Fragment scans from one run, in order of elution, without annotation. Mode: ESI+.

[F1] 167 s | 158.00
moz = [78.998,97.008,106.992,125.003,139.018]
rel_int = [15,48,29,100,4]

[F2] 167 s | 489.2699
moz = [69.071,79.054,97.065,113.060,121.101,123.081,125.097,135.080,149.096,163.112,209.117,221.166,269.139,392.202,415.488,421.053,435.242,453.249,453.836,471.259]
rel_int = [5,6,5,11,10,8,6,11,10,10,100,4,10,6,5,5,6,45,5,11]

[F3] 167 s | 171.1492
moz = [53.940,55.055,69.071,72.045,83.086,89.072,97.008,97.065,103.940,120.024,126.956,130.008,144.966,148.018,171.149]
rel_int = [3,12,6,61,18,65,7,3,3,3,8,3,6,6,100]

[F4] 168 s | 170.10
moz = [55.935,70.959,88.969,92.050,93.058,113.964,114.972,123.966,128.951,128.971,146.961,146.981,170.096]
rel_int = [10,2,8,12,19,3,3,3,53,3,50,10,100]

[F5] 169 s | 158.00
moz = [78.998,97.008,106.992,125.003,139.018]
rel_int = [15,48,29,100,5]

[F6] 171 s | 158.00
moz = [78.998,97.008,106.992,125.003,139.018,148.019]
rel_int = [14,52,32,100,4,3]

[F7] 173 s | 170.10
moz = [55.935,70.958,88.969,92.050,93.058,114.972,128.951,128.971,146.961,146.980,170.096]
rel_int = [13,3,8,12,22,4,58,5,54,9,100]

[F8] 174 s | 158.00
moz = [78.998,97.008,106.992,125.003,139.018]
rel_int = [16,51,29,100,4]

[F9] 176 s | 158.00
moz = [78.998,97.008,106.992,125.003,139.018]
rel_int = [14,48,27,100,4]

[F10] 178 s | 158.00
moz = [78.998,97.008,106.992,125.003,139.018]
rel_int = [14,51,29,100,4]

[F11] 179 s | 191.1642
moz = [57.071,59.050,139.983,167.977]
rel_int = [19,100,5,10]

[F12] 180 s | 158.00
moz = [78.998,97.008,106.992,125.003,139.018]
rel_int = [15,48,27,100,4]

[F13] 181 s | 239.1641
moz = [55.055,57.071,67.055,69.071,81.071,93.071,95.086,97.102,105.070,107.086,109.102,111.081,113.060,119.086,121.101,123.081,127.039,133.101,135.117,137.133,147.117,149.096,155.143,175.148,179.143,203.143,221.154,239.164]
rel_int = [15,17,21,21,25,22,43,20,28,18,55,80,40,30,91,46,19,41,21,100,57,35,18,59,18,43,66,26]

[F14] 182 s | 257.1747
moz = [55.055,57.071,69.071,81.071,93.070,95.086,97.101,105.070,109.102,111.081,113.060,119.086,121.101,133.101,135.117,137.096,137.133,147.117,149.096,155.143,172.955,175.148,179.143,183.138,201.148,203.143,221.153,239.164]
rel_int = [8,9,12,10,8,38,7,19,29,69,40,12,60,33,20,9,100,36,34,27,8,49,11,11,24,36,70,35]

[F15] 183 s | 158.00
moz = [78.998,97.008,106.992,125.003,139.018]
rel_int = [14,50,30,100,4]

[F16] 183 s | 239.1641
moz = [55.055,57.071,67.055,69.071,71.086,81.071,83.086,95.086,97.102,107.086,109.102,111.081,113.060,119.086,121.101,123.080,127.039,133.102,135.117,137.133,147.117,149.096,155.143,175.148,179.143,203.143,221.154,239.163]
rel_int = [19,30,23,19,18,22,18,51,19,19,52,84,51,34,79,33,23,37,20,100,55,30,25,64,21,45,72,29]

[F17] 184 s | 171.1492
moz = [53.940,55.055,67.088,72.045,83.086,88.953,89.072,97.008,121.950,125.096,126.956,144.966,148.019,171.149]
rel_int = [3,11,2,53,16,3,61,5,3,2,6,4,7,100]

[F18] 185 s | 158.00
moz = [78.998,97.008,106.992,125.003,139.018,148.019]
rel_int = [15,47,27,100,5,4]

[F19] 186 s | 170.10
moz = [55.935,70.959,88.969,92.050,93.058,105.956,114.972,123.966,128.951,128.971,146.961,146.980,170.096]
rel_int = [12,3,7,13,19,2,2,2,56,4,51,9,100]

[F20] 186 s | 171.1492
moz = [53.940,55.055,69.071,72.045,83.086,88.953,89.072,97.008,120.024,126.956,130.008,144.966,148.019,171.149]
rel_int = [3,10,3,55,14,3,57,5,3,4,4,5,8,100]

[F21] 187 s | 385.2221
moz = [57.071,67.055,69.071,79.055,81.071,85.029,85.065,93.070,95.086,97.065,107.086,109.065,111.044,111.081,113.060,121.101,123.081,125.096,129.055,135.081,141.091,153.091,163.112,169.086,209.117,227.128,367.212,385.223]
rel_int = [5,7,10,4,13,10,9,5,13,16,6,7,15,4,5,14,18,46,6,22,36,12,16,16,100,27,4,11]

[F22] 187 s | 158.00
moz = [78.998,97.008,106.992,125.003,139.018,148.019]
rel_int = [15,49,28,100,4,3]

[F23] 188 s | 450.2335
moz = [55.055,65.975,83.050,101.060,111.045,113.060,127.076,129.055,155.070,173.081,217.107,389.180,433.207,450.234]
rel_int = [10,7,21,5,19,6,6,4,77,16,12,9,100,31]

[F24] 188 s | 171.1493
moz = [55.055,69.071,72.045,83.086,89.072,97.008,125.096,126.956,144.966,148.018,171.149]
rel_int = [8,4,58,14,59,6,3,4,4,5,100]

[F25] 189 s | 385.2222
moz = [57.034,57.071,67.055,69.071,81.071,83.050,85.029,85.066,93.071,95.086,97.065,107.086,109.065,111.045,113.060,121.101,123.081,125.096,129.055,135.081,141.091,153.091,163.112,169.086,191.107,209.117,227.128,385.222]
rel_int = [4,7,9,12,12,4,11,9,6,15,18,6,7,15,6,13,18,52,9,23,42,13,18,20,5,100,24,10]

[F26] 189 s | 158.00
moz = [78.998,97.008,106.992,125.003,139.018]
rel_int = [14,46,26,100,4]

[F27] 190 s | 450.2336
moz = [55.055,62.976,67.094,67.940,77.027,83.050,108.035,111.044,113.060,155.070,173.081,217.107,389.179,433.208,450.235]
rel_int = [8,6,25,6,5,35,6,23,7,94,28,8,10,100,45]

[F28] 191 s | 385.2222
moz = [57.071,69.071,81.071,85.029,85.065,93.071,95.086,97.065,107.086,109.065,111.044,111.081,121.101,123.081,125.096,129.055,135.080,141.091,151.076,153.091,163.112,167.107,169.086,209.117,227.128,385.224]
rel_int = [5,7,11,10,6,6,13,16,7,5,13,6,12,17,48,5,20,25,3,12,16,5,15,100,26,11]

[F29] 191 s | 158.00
moz = [78.998,97.008,106.992,125.003,139.018,148.019,158.003]
rel_int = [15,49,28,100,4,3,3]

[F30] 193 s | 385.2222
moz = [57.071,67.055,69.071,79.055,81.071,83.050,85.029,85.065,93.070,95.050,95.086,97.065,107.086,111.044,111.081,113.060,121.101,123.081,125.096,129.055,135.081,141.091,153.091,163.112,169.086,209.117,227.128,385.221]
rel_int = [4,8,13,4,12,3,10,7,4,3,15,18,4,12,4,3,11,24,37,3,23,37,10,20,19,100,28,12]

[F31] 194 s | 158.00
moz = [78.998,97.008,106.992,125.003,139.018,158.003]
rel_int = [14,52,28,100,4,3]

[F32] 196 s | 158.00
moz = [78.998,97.008,102.092,106.992,125.003,139.018]
rel_int = [15,49,4,28,100,4]

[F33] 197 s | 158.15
moz = [57.071,78.998,97.008,102.092,106.992,125.003,139.018,148.019,158.154]
rel_int = [8,15,48,27,30,100,4,3,96]

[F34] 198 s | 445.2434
moz = [67.055,69.071,81.034,85.029,95.086,97.065,107.086,111.044,113.060,121.102,123.081,125.097,135.081,141.091,145.101,153.091,163.112,167.107,191.107,209.117,269.139,359.028,409.222,427.232]
rel_int = [4,7,4,4,4,9,4,4,15,14,11,4,9,15,3,9,14,3,7,100,11,4,12,11]

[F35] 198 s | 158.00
moz = [57.071,78.998,97.008,102.092,106.992,125.003,139.018]
rel_int = [11,15,50,32,31,100,4]

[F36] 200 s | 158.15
moz = [57.071,78.998,97.008,102.092,106.992,125.003,139.018,148.019]
rel_int = [8,14,51,20,29,100,4,3]

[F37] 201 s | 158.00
moz = [57.071,78.998,97.008,102.092,106.992,125.003,139.018,148.019]
rel_int = [4,14,47,11,27,100,5,3]

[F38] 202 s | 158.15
moz = [78.998,97.008,102.092,106.992,125.003,139.018,148.019]
rel_int = [15,51,9,28,100,5,3]

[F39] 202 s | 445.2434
moz = [69.071,85.029,91.058,95.086,97.065,111.044,113.060,121.102,123.081,125.096,135.081,136.088,141.054,141.091,153.091,163.112,209.117,227.128,269.139,359.028,409.222,427.233,429.087]
rel_int = [5,5,7,12,6,4,20,12,19,4,15,3,4,13,4,15,100,3,13,7,12,5,4]

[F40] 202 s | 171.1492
moz = [53.940,55.055,69.071,72.045,83.086,89.072,97.008,126.956,130.008,144.966,147.964,148.018,171.149]
rel_int = [3,10,4,57,17,61,6,5,3,3,3,8,100]

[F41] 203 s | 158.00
moz = [78.998,97.008,102.092,106.992,125.003,139.018]
rel_int = [14,48,7,28,100,4]

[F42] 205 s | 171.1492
moz = [55.055,69.071,72.045,83.086,89.072,97.008,126.956,130.008,144.966,148.018,171.149]
rel_int = [11,4,57,17,60,6,4,2,5,6,100]

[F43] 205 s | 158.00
moz = [78.998,97.008,102.092,106.992,125.003,139.018,148.019]
rel_int = [15,51,5,29,100,4,3]

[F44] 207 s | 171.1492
moz = [53.940,55.055,69.071,72.045,83.086,89.072,97.008,120.024,126.956,130.008,144.966,148.019,171.149]
rel_int = [3,10,5,56,14,59,7,2,5,3,4,7,100]

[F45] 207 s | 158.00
moz = [78.998,97.008,102.092,106.992,125.003,139.018,148.019]
rel_int = [14,48,4,28,100,4,4]

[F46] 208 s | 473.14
moz = [65.039,121.029,149.024,175.039,193.050,341.067,359.077,385.092,429.118,473.145]
rel_int = [4,8,75,5,28,9,8,21,22,100]

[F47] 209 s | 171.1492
moz = [55.055,69.071,72.045,83.086,88.953,89.072,97.008,120.024,126.956,130.008,144.966,148.018,171.149]
rel_int = [12,5,58,16,3,60,6,2,5,4,4,8,100]

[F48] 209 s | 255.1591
moz = [55.055,69.034,69.071,83.050,93.070,95.086,107.086,109.065,109.102,111.081,111.117,121.102,123.080,125.096,135.117,137.096,139.112,149.133,153.091,153.127,177.127,181.122,191.143,195.138,209.154,219.138,237.149,255.159]
rel_int = [14,28,36,19,12,21,39,12,25,39,14,35,12,13,26,20,36,13,35,15,20,29,18,31,20,52,100,93]

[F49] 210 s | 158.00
moz = [78.998,97.008,102.092,106.992,125.003,139.018,148.019]
rel_int = [15,50,4,29,100,4,4]

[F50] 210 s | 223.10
moz = [73.048,91.058,121.029,149.023,177.055,207.032,209.012]
rel_int = [7,8,4,100,28,9,23]

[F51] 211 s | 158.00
moz = [78.998,97.008,102.092,106.992,125.003,139.018,148.018]
rel_int = [15,53,3,29,100,4,4]

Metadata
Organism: Botrytis cinerea
MS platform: Q Exactive Plus
Preparation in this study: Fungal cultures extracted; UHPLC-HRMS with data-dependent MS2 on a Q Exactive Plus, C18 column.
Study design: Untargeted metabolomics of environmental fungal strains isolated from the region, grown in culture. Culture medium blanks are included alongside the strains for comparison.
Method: UHPLC-HRMS ddMS2 C18 Q Exactive Plus
Dataset: environmental fungi dataset 01
Keywords: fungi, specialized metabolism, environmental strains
